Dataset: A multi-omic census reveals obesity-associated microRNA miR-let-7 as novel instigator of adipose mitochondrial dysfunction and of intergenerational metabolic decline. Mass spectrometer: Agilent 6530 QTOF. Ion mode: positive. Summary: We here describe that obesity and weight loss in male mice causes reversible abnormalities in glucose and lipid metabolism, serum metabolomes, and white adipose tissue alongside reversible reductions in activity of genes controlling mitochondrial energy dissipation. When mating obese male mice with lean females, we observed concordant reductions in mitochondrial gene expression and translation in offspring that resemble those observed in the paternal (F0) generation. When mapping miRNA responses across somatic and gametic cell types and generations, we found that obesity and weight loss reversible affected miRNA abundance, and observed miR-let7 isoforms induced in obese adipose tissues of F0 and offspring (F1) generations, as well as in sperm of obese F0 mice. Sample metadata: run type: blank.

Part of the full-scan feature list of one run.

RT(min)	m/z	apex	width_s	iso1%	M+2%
7.77	341.359	9.6e2	7	-	-
7.77	279.162	9.1e2	4	-	-
7.77	688.513	8.7e2	5	-	-
7.77	178.125	8.6e2	5	-	-
7.77	459.279	8.4e2	3	-	-
7.78	178.122	1.3e3	16	-	-
7.78	471.278	1.2e3	4	-	-
7.78	391.283	2.2e3	10	-	-
7.78	392.373	1.1e3	4	-	-
7.78	679.476	7.8e2	4	-	-
7.79	226.952	3.5e3	51	-	-
7.79	455.307	1.9e3	14	-	-
7.79	436.399	1.3e3	7	-	-
7.79	900.452	1.1e3	3	-	-
7.79	546.396	8.7e2	3	-	-
7.79	102.209	8.7e2	6	-	-
7.79	434.200	8.4e2	5	-	-
7.79	487.167	8.2e2	5	-	-
7.79	64.103	8.8e2	12	-	-
7.79	215.125	7.8e2	7	-	-
7.80	644.493	1.1e3	5	-	-
7.80	325.289	9.4e2	6	-	-
7.80	147.077	1.0e3	3	-	-
7.81	471.273	1.4e3	6	-	-
7.81	107.967	1.2e3	5	-	-
7.81	273.170	1.1e3	1	-	-
7.81	271.155	1.0e3	10	-	-
7.82	406.203	2.5e3	39	-	-
7.82	600.467	1.5e3	6	-	-
7.82	195.124	1.3e3	15	-	-
7.82	513.416	9.4e2	5	-	-
7.82	294.184	9.2e2	1	-	-
7.82	242.925	7.9e2	15	-	-
7.82	328.387	7.9e2	2	-	-
7.82	426.317	1.1e3	2	-	-
7.82	517.373	9.2e2	4	-	-
7.83	341.270	3.0e3	8	30	-
7.83	100.156	2.5e3	8	-	-
7.83	329.195	8.5e2	11	-	-
7.83	145.078	2.4e3	14	-	-
7.83	182.190	1.9e3	39	-	-
7.83	426.309	1.1e3	3	-	-
7.83	239.151	1.1e3	3	-	-
7.83	434.195	8.4e2	9	-	-
7.83	116.107	8.4e2	14	-	-
7.84	429.311	3.0e3	3	-	-
7.84	458.284	1.6e3	7	-	-
7.84	363.312	1.5e3	5	-	-
7.84	381.338	1.2e3	4	-	-
7.84	386.295	1.0e3	6	-	-
7.84	319.282	8.7e2	3	-	-
7.84	136.060	8.6e2	2	-	-
7.84	557.438	8.5e2	4	-	-
7.84	151.097	1.3e3	6	-	-
7.84	383.205	1.2e3	13	-	-
7.84	331.209	1.2e3	20	-	-
7.84	517.367	1.0e3	4	-	-
7.84	274.270	9.4e2	5	-	-
7.85	469.388	1.1e3	6	-	-
7.85	481.241	8.5e2	3	-	-
7.85	173.076	7.7e2	6	-	-
7.85	102.210	8.8e2	6	-	-
7.86	429.316	2.9e3	6	-	-
7.86	732.545	1.4e3	3	-	-
7.86	634.445	1.1e3	3	-	-
7.86	326.520	9.9e2	2	-	-
7.87	340.358	3.0e3	22	-	-
7.87	522.596	1.0e3	9	50	-
7.87	319.286	9.1e2	3	-	-
7.87	339.272	8.7e2	5	-	-
7.87	469.256	8.3e2	4	-	-
7.87	473.337	1.6e3	6	-	-
7.87	436.198	1.4e3	2	-	-
7.87	273.167	1.2e3	10	-	-
7.87	401.260	1.0e3	3	-	-
7.88	688.519	2.2e3	4	46	-
7.88	229.271	1.6e3	32	-	-
7.88	381.334	1.3e3	3	-	-
7.88	136.056	8.8e2	9	-	-
7.88	421.488	8.8e2	3	-	-
7.88	200.237	8.5e2	11	-	-
7.88	65.019	1.7e3	75	-	-
7.89	114.067	1.7e3	11	-	-
7.89	649.441	1.1e3	3	-	-
7.89	304.299	1.1e3	14	-	-
7.89	102.078	8.2e2	2	-	-
7.89	328.380	8.0e2	2	-	-
7.89	399.303	9.5e2	1	-	-
7.90	644.489	2.7e3	4	-	-
7.90	425.354	1.5e3	2	-	-
7.90	215.125	7.6e2	4	-	-
7.90	140.996	7.6e2	15	-	-
7.91	273.224	3.2e3	3	-	-
7.91	173.080	8.3e2	5	-	-
7.92	355.279	1.4e3	5	-	-
7.92	200.233	8.2e2	3	-	-
7.92	605.423	1.2e3	5	-	-
7.92	298.346	1.1e3	26	-	-
7.92	459.280	1.0e3	4	-	-
7.92	341.357	9.6e2	2	-	-
7.92	107.965	9.2e2	3	-	-
7.92	435.342	8.7e2	3	-	-
7.92	328.386	8.0e2	6	-	-
7.93	407.205	1.3e3	17	-	-
7.93	195.125	9.6e2	3	-	-
7.94	561.392	1.7e3	3	-	-
7.94	362.925	1.2e3	8	-	-
7.94	834.453	1.1e3	7	-	-
7.94	836.449	1.0e3	10	47	-
7.94	878.485	8.5e2	9	-	-
7.94	443.220	1.4e3	4	-	-
7.94	426.309	1.3e3	4	-	-
7.94	127.112	1.1e3	4	-	-
7.94	360.343	9.4e2	6	-	-
7.94	498.901	8.5e2	27	-	-
7.95	405.282	2.0e3	2	-	-
7.95	517.372	1.8e3	2	40	-
7.95	261.131	1.6e3	7	-	-
7.95	360.338	1.3e3	9	-	-
7.95	471.279	1.0e3	6	-	-
7.95	328.381	8.5e2	4	-	-
7.95	107.968	8.4e2	5	-	-
7.95	792.431	7.6e2	7	-	-
7.95	227.125	2.7e3	20	-	-
7.96	473.343	3.6e3	3	34	-
7.96	257.302	1.5e3	15	-	-
7.96	790.427	1.0e3	9	-	-
7.96	469.258	8.9e2	3	-	-
7.96	297.239	1.7e3	3	-	-
7.96	448.348	1.1e3	4	-	-
7.96	746.410	1.0e3	6	39	76
7.96	790.438	9.1e2	3	-	-
7.97	364.319	1.7e3	3	-	-
7.97	458.287	1.5e3	4	-	-
7.97	526.425	9.5e2	4	-	-
7.97	408.358	9.3e2	3	-	-
7.98	401.268	2.4e3	2	36	-
7.98	320.286	2.2e3	3	-	-
7.98	331.206	9.3e2	6	-	-
7.98	501.163	1.1e3	16	-	-
7.98	394.347	1.1e3	8	-	-
7.98	332.329	8.7e2	6	-	-
7.99	482.403	9.9e2	15	-	-
7.99	405.295	2.2e3	7	-	-
7.99	369.250	9.5e2	2	-	-
7.99	149.122	9.4e2	8	-	-
8.00	455.301	1.4e3	3	-	-
8.00	167.034	1.4e3	7	-	-
8.00	339.271	8.5e2	6	-	-
8.00	327.197	7.8e2	5	-	-
8.00	585.882	7.6e2	3	-	-
8.00	703.572	1.5e3	8	56	-
8.00	238.179	9.8e2	10	-	-
8.00	459.286	8.7e2	3	-	-
8.00	136.059	8.7e2	4	-	-
8.01	294.180	1.8e3	6	-	-
8.01	894.480	9.4e2	2	-	-
8.01	333.301	8.8e2	7	-	-
8.01	811.562	7.8e2	4	-	-
8.01	279.155	1.1e3	7	-	-
8.01	894.488	1.0e3	8	-	-
8.02	143.959	2.4e3	14	-	-
8.02	350.326	2.4e3	8	-	-
8.02	57.071	2.0e3	19	-	-
8.02	392.284	1.2e3	4	-	-
8.02	140.995	1.1e3	7	-	-
8.02	482.225	1.0e3	3	-	-
8.02	361.220	9.9e2	5	-	-
8.02	309.225	8.6e2	3	-	-
8.02	98.962	8.1e2	7	-	-
8.03	114.068	2.5e3	5	-	-
8.03	195.123	2.2e3	6	-	-
8.03	703.569	1.9e3	3	43	23
8.03	644.446	9.8e2	3	-	-
8.03	256.178	8.8e2	5	-	-
8.03	723.505	7.7e2	11	-	-
8.03	304.174	7.6e2	9	-	-
8.03	417.299	3.2e3	8	30	-
8.03	426.310	1.9e3	5	-	-
8.03	394.352	1.7e3	7	-	-
8.03	239.148	1.2e3	7	-	-
8.03	585.387	1.1e3	7	-	-
8.03	481.240	9.7e2	10	-	-
8.04	391.284	3.5e3	14	-	-
8.04	158.154	3.1e3	3	-	-
8.04	130.159	1.9e3	2	-	-
8.04	256.173	8.1e2	6	-	-
8.04	438.374	1.4e3	6	-	-
8.05	684.198	7.6e2	6	-	-
8.06	526.423	7.7e2	3	-	-
8.06	679.473	7.7e2	5	-	-
8.06	418.300	9.0e2	7	-	-
8.07	136.051	1.1e3	2	-	-
8.07	294.937	1.0e3	2	-	-
8.07	195.120	1.0e3	3	-	-
8.08	325.292	1.3e3	5	-	-
8.09	443.309	2.7e3	5	-	-
8.09	100.156	2.1e3	2	-	-
8.09	136.056	1.2e3	2	-	-
8.09	329.193	1.1e3	8	-	-
